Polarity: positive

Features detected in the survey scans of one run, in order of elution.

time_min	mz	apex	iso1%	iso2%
7.31	140.958	7.1e0	-	-
7.31	101.011	3.0e0	-	-
7.32	159.974	1.7e1	-	-
7.32	140.998	1.1e1	-	-
7.32	142.966	9.1e0	-	-
7.33	115.965	2.4e1	-	-
7.33	101.509	5.1e0	-	-
7.33	127.965	5.1e0	-	-
7.33	204.969	4.1e0	-	-
7.34	182.985	3.1e1	-	-
7.34	143.961	1.5e1	-	-
7.35	100.510	2.1e1	-	-
7.36	126.961	9.1e0	-	-
7.36	117.936	9.1e0	-	-
7.36	144.000	3.0e0	-	-
7.37	111.983	2.7e1	-	-
7.37	137.990	7.8e0	-	-
7.37	111.517	1.3e1	-	-
7.37	199.982	8.4e0	-	-
7.38	115.968	2.4e1	-	-
7.39	303.899	9.1e0	-	-
7.39	147.973	8.1e0	-	-
7.40	111.522	1.4e1	-	-
7.41	153.984	5.1e0	-	-
7.41	179.995	2.0e0	-	-
7.42	143.043	3.0e0	-	-
7.42	139.987	1.7e1	-	-
7.42	125.969	6.8e0	-	-
7.43	102.017	7.4e0	-	-
7.44	159.966	1.7e1	-	-
7.44	301.897	3.0e0	-	-
7.45	130.008	1.1e1	-	-
7.45	113.918	3.0e0	-	-
7.46	145.940	1.5e1	-	-
7.48	117.932	6.1e0	-	-
7.48	147.053	3.0e0	-	-
7.48	165.129	2.4e1	-	-
7.48	204.983	4.1e0	-	-
7.49	140.965	7.1e0	-	-
7.51	258.896	1.2e1	-	-
7.51	157.098	2.0e0	-	-
7.52	154.999	2.5e1	-	-
7.52	182.991	1.5e1	-	-
7.53	143.960	1.2e1	-	-
7.53	117.937	1.1e1	-	-
7.53	176.979	5.1e0	-	-
7.53	130.006	4.1e0	-	-
7.54	139.993	1.9e1	-	-
7.54	125.969	5.1e0	-	-
7.54	101.013	4.1e0	-	-
7.55	266.067	3.8e1	-	-
7.55	149.133	2.4e1	-	-
7.55	147.118	1.8e1	-	-
7.55	389.159	1.1e1	-	-
7.56	115.967	2.6e1	-	-
7.56	102.093	6.1e0	-	-
7.57	266.061	2.8e1	-	-
7.57	323.085	2.4e1	-	-
7.57	267.074	1.9e1	-	-
7.57	274.869	5.1e0	-	-
7.57	325.113	3.0e0	-	-
7.58	169.979	2.4e1	-	-
7.58	139.988	2.3e1	-	-
7.58	323.092	1.5e1	-	-
7.59	140.958	1.1e1	-	-
7.60	367.161	1.1e1	-	-
7.61	177.130	8.1e0	-	-
7.62	100.014	5.1e0	-	-
7.63	371.316	4.1e0	-	-
7.64	112.519	1.1e1	-	-
7.64	750.308	8.1e0	-	-
7.64	162.142	2.8e1	-	-
7.64	133.104	1.8e1	-	-
7.64	171.999	1.3e1	-	-
7.64	453.276	1.2e1	-	-
7.64	547.146	5.1e0	-	-
7.65	310.105	2.9e1	-	-
7.65	486.254	8.1e0	-	-
7.66	195.142	2.5e1	-	-
7.66	309.111	1.8e1	-	-
7.66	167.144	8.9e0	-	-
7.66	149.025	5.1e0	-	-
7.67	119.090	2.4e1	-	-
7.67	121.106	1.4e1	-	-
7.67	107.080	8.1e0	-	-
7.67	389.164	6.1e0	-	-
7.68	277.216	2.6e1	-	-
7.68	105.080	1.2e1	-	-
7.69	135.120	1.8e1	-	-
7.70	159.968	1.1e1	-	-
7.70	182.985	2.7e1	-	-
7.70	105.071	7.1e0	-	-
7.70	110.518	4.1e0	-	-
7.71	114.982	7.1e0	-	-
7.72	184.987	2.0e1	-	-
7.73	139.986	1.8e1	-	-
7.75	142.965	9.6e0	-	-
7.75	143.963	1.4e1	-	-
7.76	241.888	1.7e1	-	-
7.77	179.000	3.0e0	-	-
7.78	165.991	1.0e1	-	-
7.78	117.962	8.1e0	-	-
7.78	124.958	6.1e0	-	-
7.78	153.959	5.6e0	-	-
7.78	102.134	3.0e0	-	-
7.81	114.972	1.2e1	-	-
7.81	130.009	8.1e0	-	-
7.81	125.971	5.1e0	-	-
7.81	112.963	1.3e1	-	-
7.81	159.974	1.1e1	-	-
7.83	552.349	4.1e0	-	-
7.84	169.978	2.3e1	-	-
7.84	170.974	2.0e0	-	-
7.85	127.965	5.1e0	-	-
7.85	313.928	4.1e0	-	-
7.85	321.909	3.0e0	-	-
7.86	241.894	2.6e1	-	-
7.86	112.961	1.7e1	-	-
7.86	113.018	1.1e1	-	-
7.86	112.525	8.1e0	-	-
7.86	246.855	2.0e0	-	-
7.86	182.978	3.0e1	-	-
7.86	158.003	1.8e1	-	-
7.86	102.091	8.1e0	-	-
7.87	257.233	2.3e1	-	-
7.87	112.518	1.4e1	-	-
7.87	223.990	1.1e1	-	-
7.87	147.973	6.1e0	-	-
7.87	608.348	5.1e0	-	-
7.87	259.901	3.0e0	-	-
7.88	185.976	9.1e0	-	-
7.88	124.964	5.1e0	-	-
7.89	110.523	4.1e0	-	-
7.89	101.507	4.1e0	-	-
7.90	531.302	3.1e1	-	-
7.90	199.991	1.1e1	-	-
7.90	102.010	5.1e0	-	-
7.90	739.157	4.1e0	-	-
7.90	681.257	4.1e0	-	-
7.90	146.978	3.0e0	-	-
7.91	144.982	5.1e0	-	-
7.91	358.816	3.0e0	-	-
7.91	241.887	1.9e1	-	-
7.91	117.932	4.1e0	-	-
7.91	153.127	3.0e0	-	-
7.91	101.066	3.0e0	-	-
7.92	258.891	1.5e1	-	-
7.92	100.011	1.2e1	-	-
7.92	512.277	5.1e0	-	-
7.93	154.992	3.0e1	-	-
7.93	143.963	2.4e1	-	-
7.93	171.997	2.0e1	-	-
7.94	100.509	2.0e1	-	-
7.94	618.232	6.0e0	-	-
7.96	681.286	6.1e0	-	-
7.97	187.968	5.8e0	-	-
7.97	184.006	3.0e0	-	-
7.97	116.965	3.0e0	-	-
7.98	169.983	2.5e1	-	-
7.98	117.963	9.2e0	-	-
7.99	114.970	1.4e1	-	-
7.99	187.960	5.6e0	-	-
8.00	679.279	1.5e1	-	-
8.00	299.243	1.0e1	-	-
8.00	505.298	8.1e0	-	-
8.01	111.984	3.0e1	-	-
8.01	532.302	6.1e0	-	-
8.02	158.004	1.9e1	-	-
8.02	258.888	1.5e1	-	-
8.02	140.990	1.3e1	-	-
8.02	110.528	5.1e0	-	-
8.02	113.510	3.0e0	-	-
8.02	167.991	3.0e0	-	-
8.02	102.507	3.0e0	-	-
8.02	518.149	2.0e0	-	-
8.02	182.195	3.0e0	-	-
8.03	199.991	1.0e1	-	-
8.04	111.523	1.4e1	-	-
8.04	187.964	6.1e0	-	-
8.05	171.993	2.3e1	-	-
8.05	112.961	1.1e1	-	-
8.05	126.956	9.1e0	-	-
8.06	139.990	2.5e1	-	-
8.06	223.993	1.2e1	-	-
8.06	176.974	9.6e0	-	-
8.06	130.010	9.3e0	-	-
8.06	253.920	3.0e0	-	-
8.07	114.974	1.1e1	-	-
8.07	547.273	6.1e0	-	-
8.08	100.012	8.1e0	-	-
8.08	140.955	5.3e0	-	-
8.08	101.509	5.1e0	-	-
8.08	149.034	1.1e1	-	-
8.08	156.993	1.1e1	-	-
8.08	101.068	5.1e0	-	-
8.08	256.904	4.3e0	-	-
8.09	117.939	1.0e1	-	-
8.09	129.955	6.1e0	-	-
8.10	156.968	1.3e1	-	-
8.10	242.901	9.1e0	-	-
8.11	284.916	7.1e0	-	-
8.11	274.869	3.0e0	-	-
8.11	583.328	2.0e0	-	-
8.12	102.132	3.0e0	-	-
8.12	201.996	3.0e0	-	-
8.13	112.955	1.0e1	-	-
8.13	142.956	8.1e0	-	-
8.14	139.987	2.5e1	-	-
8.14	171.997	2.0e1	-	-
8.14	236.943	8.1e0	-	-
8.15	110.523	9.1e0	-	-
8.16	111.524	1.2e1	-	-
8.16	112.964	1.1e1	-	-
8.18	184.987	2.5e1	-	-
8.18	241.889	2.3e1	-	-
8.18	158.007	2.2e1	-	-
8.18	145.935	1.6e1	-	-
8.19	117.963	9.3e0	-	-
8.19	172.978	6.1e0	-	-
8.19	100.509	2.5e1	-	-
8.20	111.986	2.4e1	-	-
8.21	149.955	1.1e1	-	-
8.21	124.954	5.0e0	-	-
8.22	112.517	1.3e1	-	-
8.22	124.972	4.1e0	-	-
8.23	115.967	2.7e1	-	-
8.24	303.877	1.5e1	-	-
8.25	142.961	7.1e0	-	-
8.25	102.011	6.1e0	-	-
8.25	175.145	5.1e0	-	-
8.26	143.960	2.0e1	-	-
8.26	149.951	9.1e0	-	-
8.28	171.991	1.8e1	-	-
8.29	176.977	7.1e0	-	-
8.30	113.016	1.2e1	-	-
8.30	137.989	7.1e0	-	-
8.30	146.976	4.1e0	-	-
8.32	199.990	9.5e0	-	-
8.32	147.968	6.1e0	-	-
8.32	108.967	2.0e0	-	-
8.32	105.951	2.0e0	-	-
8.33	303.901	1.4e1	-	-
8.33	100.012	1.0e1	-	-
8.33	137.964	8.1e0	-	-
8.33	282.906	5.1e0	-	-
8.34	163.984	5.1e0	-	-
8.34	211.177	5.1e0	-	-
8.35	140.995	1.2e1	-	-
8.35	143.967	1.1e1	-	-
8.35	110.519	5.1e0	-	-
8.36	169.982	2.4e1	-	-
8.36	111.985	2.4e1	-	-
8.36	145.926	1.1e1	-	-
8.37	114.977	1.1e1	-	-
8.37	127.962	5.1e0	-	-
8.39	102.094	7.1e0	-	-
8.41	171.995	1.8e1	-	-
8.41	145.930	1.2e1	-	-
8.41	158.162	8.1e0	-	-
8.41	454.786	2.0e0	-	-
8.41	158.003	2.3e1	-	-
8.41	282.918	7.1e0	-	-
8.41	179.005	4.1e0	-	-
8.41	547.285	3.0e0	-	-
8.42	410.796	3.0e0	-	-
8.43	117.955	1.0e1	-	-
8.43	103.958	3.0e0	-	-
8.44	100.014	6.1e0	-	-
8.44	164.001	4.1e0	-	-
8.44	406.835	3.0e0	-	-
8.45	165.986	1.2e1	-	-
8.45	259.902	5.1e0	-	-
8.46	303.883	9.5e0	-	-
8.46	321.900	4.1e0	-	-
8.46	113.061	3.0e0	-	-
8.46	184.989	2.8e1	-	-
8.47	111.985	1.6e1	-	-
8.47	114.975	1.0e1	-	-
8.47	165.980	7.7e0	-	-
8.48	113.020	1.2e1	-	-
8.49	115.965	2.6e1	-	-
8.49	100.509	2.5e1	-	-
8.49	140.997	1.6e1	-	-
8.49	147.971	1.0e1	-	-
8.49	109.021	3.0e0	-	-
8.50	144.988	6.1e0	-	-
8.50	110.516	4.1e0	-	-
8.50	163.996	4.1e0	-	-
8.51	156.965	1.2e1	-	-
8.51	126.962	8.1e0	-	-
8.52	159.970	1.8e1	-	-
8.52	169.979	2.1e1	-	-
8.53	183.956	3.0e0	-	-
8.54	131.969	6.1e0	-	-
8.54	102.010	3.0e0	-	-
8.55	111.520	2.1e1	-	-
8.56	111.524	1.4e1	-	-
8.56	282.910	1.0e1	-	-
8.56	187.956	9.1e0	-	-
8.57	143.959	1.8e1	-	-
8.57	236.944	1.3e1	-	-
8.57	101.070	4.1e0	-	-
8.57	108.961	3.0e0	-	-
8.57	303.880	1.2e1	-	-
8.58	145.928	1.6e1	-	-
8.58	140.958	7.1e0	-	-
8.58	403.826	2.0e0	-	-
8.59	110.975	4.1e0	-	-
8.60	241.890	3.1e1	-	-
8.60	101.014	5.1e0	-	-
8.60	102.131	4.1e0	-	-
8.61	148.969	5.1e0	-	-
8.61	153.008	4.1e0	-	-
8.62	149.954	6.6e0	-	-
8.63	114.964	9.1e0	-	-
8.63	126.966	7.1e0	-	-
8.63	125.970	6.1e0	-	-
8.63	101.972	2.0e0	-	-
8.63	171.112	2.0e0	-	-
8.64	111.984	2.3e1	-	-
8.64	100.506	1.9e1	-	-
8.64	265.109	5.1e0	-	-
8.64	451.780	3.0e0	-	-
8.65	100.008	9.1e0	-	-
8.65	370.847	6.1e0	-	-
8.65	102.007	4.1e0	-	-
8.65	410.794	4.1e0	-	-
8.65	476.269	3.0e0	-	-
8.65	102.132	3.0e0	-	-
8.67	147.960	7.7e0	-	-
8.68	112.960	1.5e1	-	-
8.68	160.557	2.0e0	-	-
8.69	101.508	6.1e0	-	-
8.69	171.112	2.0e0	-	-
8.70	139.988	2.6e1	-	-
8.70	223.987	1.5e1	-	-
8.70	124.963	6.1e0	-	-
8.70	451.780	3.0e0	-	-
8.71	100.012	7.1e0	-	-
8.71	183.972	3.0e0	-	-
8.71	170.974	2.0e0	-	-
8.72	158.008	1.7e1	-	-
8.73	102.004	5.1e0	-	-
8.74	111.988	2.7e1	-	-
8.74	110.520	7.1e0	-	-
8.74	101.514	5.1e0	-	-
8.74	425.806	3.0e0	-	-
8.74	117.937	8.1e0	-	-
8.75	169.983	2.6e1	-	-
8.75	160.964	9.1e0	-	-
8.75	112.972	6.1e0	-	-
8.77	112.520	1.2e1	-	-
8.77	100.017	6.1e0	-	-
8.77	143.040	4.1e0	-	-
8.78	101.010	5.1e0	-	-
8.79	112.964	1.4e1	-	-
8.79	111.983	2.9e1	-	-
8.79	110.515	4.1e0	-	-
8.79	522.257	2.0e0	-	-
8.80	102.017	8.1e0	-	-
8.80	109.528	3.0e0	-	-
8.82	111.520	2.4e1	-	-
8.82	223.995	7.1e0	-	-
8.82	127.965	5.1e0	-	-
8.82	182.195	2.0e0	-	-
8.84	154.990	3.2e1	-	-
8.84	112.961	1.4e1	-	-
8.84	117.967	9.1e0	-	-
8.84	274.871	9.1e0	-	-
8.84	520.154	2.0e0	-	-
8.85	126.977	3.7e0	-	-
8.85	302.904	2.0e0	-	-
8.85	139.990	3.3e1	-	-
8.86	114.972	1.1e1	-	-
8.87	112.518	1.6e1	-	-
8.87	128.034	4.1e0	-	-
8.88	102.094	9.0e0	-	-
8.88	114.019	4.1e0	-	-
8.89	241.885	3.0e1	-	-
8.90	286.914	4.1e0	-	-
8.90	243.884	9.1e0	-	-
8.90	277.217	4.1e0	-	-
8.91	143.965	2.6e1	-	-
8.91	171.997	2.0e1	-	-
8.91	159.965	1.6e1	-	-
8.92	169.978	2.1e1	-	-
8.92	149.959	9.1e0	-	-
8.93	287.893	5.1e0	-	-
8.93	208.933	5.1e0	-	-
8.95	131.963	4.3e0	-	-
8.96	115.967	3.1e1	-	-
8.96	130.009	1.0e1	-	-
8.96	110.522	6.4e0	-	-
8.96	129.957	4.1e0	-	-
8.96	436.795	3.0e0	-	-
8.96	155.976	7.1e0	-	-
8.96	182.190	3.0e0	-	-
8.97	201.004	1.7e1	-	-
8.97	101.013	3.0e0	-	-
8.98	100.512	2.4e1	-	-
